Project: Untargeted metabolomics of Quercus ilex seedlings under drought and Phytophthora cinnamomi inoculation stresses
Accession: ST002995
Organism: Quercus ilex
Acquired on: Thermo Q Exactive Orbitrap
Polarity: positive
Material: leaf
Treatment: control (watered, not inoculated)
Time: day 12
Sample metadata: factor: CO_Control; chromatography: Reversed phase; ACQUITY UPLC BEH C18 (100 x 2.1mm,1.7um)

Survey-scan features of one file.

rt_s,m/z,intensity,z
627,90.9765,9.1e6,-
627,149.0230,3.4e6,-
628,425.3770,8.4e6,1
628,580.3963,1.7e6,1
628,581.5009,1.4e7,1
628,318.2189,1.3e7,-
628,559.5190,1.1e7,1
628,370.2322,8.6e6,1
628,325.3205,3.1e6,1
628,339.3368,2.5e6,-
628,438.2195,2.2e6,1
628,299.2367,2.1e6,2
628,184.1693,1.8e6,-
628,75.5601,1.8e6,-
628,380.1871,1.6e6,-
629,245.2260,4.3e6,1
629,348.2379,3.9e6,1
629,311.3054,2.5e6,1
629,432.2027,2.4e6,1
629,311.2551,8.9e6,1
629,319.2225,2.8e6,-
629,515.3185,1.8e6,1
629,829.5058,1.5e6,1
630,90.9764,8.9e6,-
630,394.3522,3.2e6,1
630,149.0230,3.0e6,-
630,377.3255,2.0e6,-
630,350.3258,1.7e6,1
630,619.4383,1.6e6,1
630,487.3598,1.0e7,1
630,531.3860,5.6e6,1
630,522.3547,4.5e6,1
630,544.3365,3.3e6,1
630,280.6546,3.1e6,2
630,482.4044,2.5e6,1
630,438.3783,2.4e6,1
630,526.4305,2.4e6,1
631,575.4121,2.9e6,1
631,277.2134,2.4e6,-
631,326.2451,2.4e6,1
631,104.1068,1.0e7,1
631,501.3544,6.0e6,-
631,496.3389,5.6e6,1
631,518.3209,3.6e6,1
631,267.6467,2.9e6,2
631,497.3596,2.8e6,1
631,377.2657,9.4e6,1
631,349.2707,7.8e6,1
631,327.2888,1.7e6,-
632,454.2922,2.0e6,1
632,352.2154,3.6e6,1
632,616.5268,2.2e6,1
632,439.3564,9.2e6,1
632,399.2411,9.1e6,1
632,353.2447,8.1e6,1
632,405.2582,5.5e6,1
632,315.2890,5.3e6,1
632,265.2522,4.9e6,1
632,604.5267,2.9e6,1
632,651.5525,2.5e6,1
632,325.2346,1.9e6,-
632,615.4223,1.8e6,1
632,306.2190,1.8e6,-
632,346.3310,1.6e6,-
632,360.3468,1.6e6,1
633,505.2530,2.8e6,1
633,502.3577,2.3e6,-
633,441.3722,8.4e6,1
633,423.3613,2.2e6,1
634,541.3339,6.2e6,1
634,337.3068,1.0e7,1
634,515.3183,4.3e6,1
634,134.9962,1.1e7,-
635,339.2501,2.3e6,1
635,278.2452,1.4e7,1
635,256.2631,1.0e7,1
635,323.1953,9.7e6,1
635,301.2009,3.2e6,1
635,363.1838,3.0e6,1
635,301.2136,2.2e6,1
635,279.2316,1.5e6,-
636,104.1068,5.6e6,1
636,522.3548,2.9e6,1
636,544.3366,2.0e6,1
636,393.2395,1.9e6,1
636,280.6545,1.7e6,2
636,479.3489,6.2e6,1
636,441.2817,2.8e6,-
636,501.3545,2.7e6,1
636,497.3595,2.4e6,-
637,328.2607,8.0e6,1
637,306.2787,2.1e6,1
638,322.2712,2.1e6,1
638,351.2501,1.8e6,-
638,168.9570,1.6e6,-
638,439.3564,8.4e6,1
638,541.3347,5.4e6,1
638,191.1791,2.2e6,1
638,90.9765,1.1e7,-
639,207.1741,2.5e6,1
639,533.5010,1.0e7,1
639,340.2154,7.4e6,1
639,294.2190,4.4e6,-
639,511.5191,2.0e6,-
639,295.2227,1.6e6,-
639,335.2551,2.2e6,1
640,423.3615,4.1e6,1
640,376.3180,2.1e6,1
640,74.0963,7.8e6,-
640,441.3723,5.3e6,1
640,543.3350,3.3e6,1
641,140.0680,1.4e6,-
641,325.2709,5.1e6,1
641,545.4015,1.8e6,1
642,369.2969,1.2e7,1
642,413.3231,1.0e7,1
642,457.3493,7.3e6,1
642,353.2657,6.9e6,1
642,501.3754,3.8e6,1
642,505.2532,2.4e6,1
642,408.3676,1.6e6,-
642,395.2762,1.5e6,1
642,348.2866,2.0e6,1
642,290.2449,4.2e6,-
643,268.2634,4.2e6,1
643,79.0752,2.9e6,-
643,320.2345,1.3e7,1
643,382.2793,3.6e6,1
643,265.2521,1.1e7,1
643,301.2522,8.6e6,2
643,441.8880,5.4e6,2
643,434.2185,4.8e6,1
643,647.5023,4.7e6,1
643,350.2533,4.6e6,1
643,440.2354,3.8e6,1
643,382.2029,3.5e6,1
643,76.0640,3.4e6,-
643,247.2417,2.9e6,1
643,70.5685,2.4e6,-
643,390.1977,2.2e6,-
643,361.2344,2.1e6,1
643,306.7921,2.0e6,-
643,502.2057,2.0e6,1
643,582.5236,1.7e6,-
643,301.7703,1.5e6,-
644,313.3204,6.3e6,1
644,327.3360,3.9e6,1
644,341.3525,3.2e6,1
644,325.3214,3.0e6,-
644,306.7865,2.1e6,-
644,418.2024,2.0e6,1
644,284.5353,1.7e6,-
644,482.3822,1.7e6,-
644,582.4125,2.2e6,-
644,356.2796,1.9e6,-
645,485.3596,3.6e6,1
645,483.3807,2.7e6,1
645,379.2813,8.8e6,1
645,149.0230,2.9e6,-
645,634.5373,2.0e6,1
646,415.2362,3.0e6,1
646,331.2839,1.5e6,-
646,369.2397,1.8e6,-
646,496.2943,2.0e6,1
648,319.1940,1.9e6,1
649,466.5340,2.0e6,1
649,330.2763,8.3e6,1
649,308.2944,2.5e6,1
649,483.3805,2.2e6,1
649,457.3493,2.0e6,1
649,395.2553,1.6e6,1
649,325.2709,3.9e6,1
649,369.2970,3.6e6,1
649,413.3232,2.6e6,1
649,162.9914,2.4e6,-
650,292.2608,2.9e6,1
651,408.3079,2.5e6,1
653,149.0230,2.9e6,-
653,318.2764,7.3e6,1
653,296.2945,2.5e6,1
654,337.3071,2.2e6,1
654,495.3803,1.8e6,1
655,408.3079,2.6e6,1
655,149.0229,2.7e6,-
655,367.2814,2.0e6,1
656,411.3616,2.4e6,1
656,306.2764,1.8e6,1
656,451.3541,1.5e6,1
657,494.5652,1.2e7,1
657,615.3861,3.5e6,1
657,503.3700,2.3e6,1
657,335.2916,1.7e6,1
658,625.5871,2.3e6,1
658,327.2203,3.3e6,1
658,350.3025,2.7e6,1
658,341.1997,2.0e6,-
658,525.3754,1.9e6,1
658,437.3232,3.7e6,1
658,481.3493,2.9e6,1
659,467.2434,4.0e6,1
660,306.2764,6.9e6,1
660,284.2945,2.9e6,1
661,367.2151,1.9e6,-
661,353.2358,1.7e6,1
661,321.2096,1.5e6,-
662,425.3772,3.2e6,1
662,391.2838,1.1e7,1
662,450.3572,2.5e6,1
662,803.5426,1.5e6,1
662,332.2920,6.9e6,1
662,429.2395,4.0e6,1
662,149.0230,3.9e6,1
662,310.3101,2.5e6,-
663,371.3151,2.2e6,1
664,173.9846,3.0e6,-
664,533.2846,1.9e6,1
664,381.2970,8.6e6,1
665,162.9914,2.2e6,-
666,481.2836,2.5e6,1
667,536.6121,1.6e6,1
667,187.0574,1.3e7,-
670,679.5475,5.9e6,1
670,149.0229,2.5e6,-
671,149.0070,1.6e6,-
672,185.0418,3.4e6,-
673,162.9913,2.1e6,-
676,355.2517,1.7e6,1
677,419.3149,3.7e6,1
677,457.2708,2.6e6,1
679,360.3231,7.6e6,1
679,338.3413,2.2e6,-
681,455.3125,2.9e6,1
681,149.0230,2.8e6,-
684,162.9913,2.4e6,-
686,149.0058,1.6e6,-
689,149.0182,1.5e6,-
691,603.5426,2.2e6,1
691,203.0523,1.2e7,-
692,149.0180,1.5e6,-
692,469.3282,1.1e7,1
692,447.3451,1.8e6,1
692,149.0069,1.6e6,-
694,362.3388,1.9e6,1
696,441.3332,3.8e6,1
698,149.0059,1.6e6,-
698,116.9817,1.5e6,-
699,149.0182,1.5e6,-
704,116.9817,1.6e6,-
707,631.5740,9.1e6,1
708,430.9131,2.0e6,-
710,149.0180,1.5e6,-
710,116.9817,1.6e6,-
714,116.9816,1.7e6,-
714,149.0058,1.5e6,-
717,149.0182,1.6e6,-
718,116.9818,1.6e6,-
720,961.8030,5.5e6,1
720,149.0064,1.6e6,-
721,569.3805,6.9e6,1
722,492.4405,3.5e6,1
722,663.4527,1.7e6,1
722,513.3698,1.2e7,1
722,685.4348,9.0e6,1
722,722.5264,2.7e6,1
724,929.8243,3.2e6,1
725,149.0062,1.7e6,-
726,149.0181,1.6e6,-
726,116.9901,1.4e6,-
728,149.0057,1.7e6,-
730,116.9822,1.5e6,-
735,116.9901,1.5e6,-
736,149.0060,1.8e6,-
737,116.9816,1.7e6,-
737,211.1302,1.6e6,-
738,362.9258,2.6e6,-
738,116.1432,2.5e6,-
738,149.0182,1.9e6,-
738,116.9901,1.6e6,-
739,304.2994,1.7e6,-
740,202.1799,3.9e6,-
743,116.9818,1.8e6,-
744,492.8836,1.6e6,-
744,149.0177,1.6e6,-
746,149.0058,1.8e6,-
748,173.9846,2.6e6,-
748,149.0069,1.6e6,-
748,116.9822,1.5e6,-
749,122.0962,3.0e6,1
749,149.0179,1.7e6,-
749,116.9902,1.6e6,-
750,173.9846,2.6e6,-
750,88.1119,7.5e6,-
752,149.0061,2.0e6,-
752,116.9816,1.7e6,-
755,269.0968,1.5e6,-
756,116.9901,1.5e6,-
757,149.0180,1.7e6,-
758,129.0300,2.0e6,-
758,288.9217,8.7e6,-
758,281.0477,2.3e6,-
758,149.0058,1.8e6,-
759,475.4139,2.5e6,1
759,615.4290,1.5e6,1
759,576.5345,1.5e6,1
759,203.1132,1.5e6,-
759,107.0490,1.5e6,-
759,142.0348,1.3e7,-
759,548.5032,1.2e7,1
759,220.9342,1.1e7,-
759,102.1276,1.0e7,-
759,167.0581,5.2e6,-
759,356.9089,4.0e6,-
759,424.8962,2.8e6,-
759,300.9045,2.2e6,-
759,562.5192,1.9e6,-
759,430.8622,1.5e6,-
759,151.0813,3.0e6,-
760,151.0449,4.8e6,-
760,174.0608,1.8e6,-
761,137.0657,3.8e6,-
761,184.9731,6.4e6,-
761,161.0292,5.2e6,-
761,166.0612,3.9e6,-
761,168.9955,2.3e6,-
761,125.9861,1.4e7,-
761,108.0806,2.3e6,-
762,130.1589,2.1e6,-
763,236.0712,2.4e6,-
763,362.8748,1.7e6,-
763,217.1042,1.6e6,-
764,197.0782,1.5e6,-
766,173.9846,2.8e6,-
766,551.4429,2.2e6,1
766,294.8877,2.1e6,-
766,164.9298,1.4e7,-
766,294.9385,4.8e6,-
766,215.0522,4.3e6,-
766,232.9171,2.9e6,-
766,149.0062,1.9e6,-
766,116.9823,1.8e6,-
766,149.0070,1.8e6,-
766,110.0085,1.5e6,-
767,135.0384,2.1e6,-
768,157.0833,3.6e6,-
768,133.0023,3.1e6,-
770,129.0520,8.3e6,1
770,173.0782,5.5e6,-
770,139.0728,4.8e6,-
770,158.1537,2.1e6,-
772,141.0884,1.8e6,-
772,163.0128,2.6e6,-
774,116.9816,1.7e6,-
774,149.0058,1.7e6,-
774,105.0395,5.6e6,-
774,185.1145,9.0e6,1
774,183.0989,6.4e6,-
774,171.0989,2.1e6,-
775,262.9066,2.0e6,-
775,120.9659,5.2e6,-
776,119.0188,3.8e6,-
776,226.9001,2.0e6,-
777,185.0057,2.1e6,-
777,143.0355,1.7e6,-
778,199.1303,2.0e6,-
779,201.1193,1.5e6,-
781,152.9469,7.4e6,-
781,119.0551,5.9e6,-
781,173.9847,3.4e6,-
781,149.0053,2.5e6,-
781,418.8793,1.5e6,-
781,204.9183,3.7e6,-
781,116.9813,2.7e6,-
781,350.8923,2.0e6,-
782,102.0089,2.8e6,-
782,116.9900,2.7e6,-
782,144.0324,2.2e6,-
782,282.9047,3.5e6,-
782,252.9604,2.2e6,-
782,338.2319,1.4e6,-
783,205.9875,1.9e6,-
783,130.9649,1.5e6,-
783,167.0224,1.2e7,-
783,236.9444,4.5e6,-
783,278.9697,4.0e6,-
783,121.0170,7.7e6,-
784,173.9846,4.8e6,-
784,116.9900,3.4e6,-
784,190.0384,2.3e6,-
784,209.0331,1.8e6,-
784,151.0161,5.0e6,-
784,151.0079,4.4e6,-
784,217.0380,2.5e6,-
784,102.9701,7.0e6,-
784,122.9746,5.3e6,-
784,203.0588,4.7e6,-
784,116.9815,4.2e6,-
784,118.9817,3.6e6,-
784,298.9149,3.5e6,-
784,214.9172,3.4e6,-
784,130.9650,1.7e6,-
